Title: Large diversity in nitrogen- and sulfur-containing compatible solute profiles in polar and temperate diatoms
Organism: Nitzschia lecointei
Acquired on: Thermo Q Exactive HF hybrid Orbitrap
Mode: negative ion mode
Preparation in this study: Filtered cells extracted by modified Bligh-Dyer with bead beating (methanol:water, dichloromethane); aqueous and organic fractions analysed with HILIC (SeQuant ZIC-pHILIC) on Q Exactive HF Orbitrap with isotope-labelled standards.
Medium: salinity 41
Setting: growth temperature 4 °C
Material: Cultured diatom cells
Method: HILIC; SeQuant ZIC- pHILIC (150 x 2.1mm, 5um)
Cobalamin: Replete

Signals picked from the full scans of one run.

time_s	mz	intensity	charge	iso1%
1264	89.023	1.5e5	-	-
1264	192.972	1.4e5	-	-
1265	60.974	1.5e5	-	-
1266	115.014	2.5e5	-	-
1266	165.078	1.4e5	-	-
1266	171.012	1.2e5	-	-
1267	213.074	2.0e5	-	-
1267	228.070	9.4e4	-	-
1268	112.998	1.8e5	-	-
1268	115.075	1.2e5	-	-
1271	133.059	1.1e5	-	-
1271	107.043	4.8e5	-	-
1271	186.078	4.1e5	-	-
1271	146.072	3.6e5	-	-
1271	61.027	2.1e5	-	-
1271	228.089	1.4e5	-	-
1271	135.019	1.2e5	-	-
1271	177.041	1.1e5	-	-
1272	61.115	6.1e5	-	-
1272	60.869	5.9e5	-	-
1273	61.027	3.3e5	-	-
1273	206.952	2.6e5	-	-
1273	280.906	1.2e5	-	-
1273	256.947	1.1e5	-	-
1274	193.073	1.7e5	-	-
1274	143.107	1.2e5	-	-
1275	130.040	7.1e5	-	-
1275	60.967	5.8e5	-	-
1275	61.004	2.8e5	-	-
1275	184.062	2.0e5	-	-
1275	200.094	1.2e5	-	-
1275	95.979	9.9e4	-	-
1276	61.017	6.2e5	-	-
1276	164.082	1.6e5	-	-
1276	265.910	1.2e5	-	-
1276	185.083	1.0e5	-	-
1277	91.021	9.9e4	-	-
1279	61.027	3.0e5	-	-
1279	156.056	1.4e5	-	-
1279	173.977	1.1e5	-	-
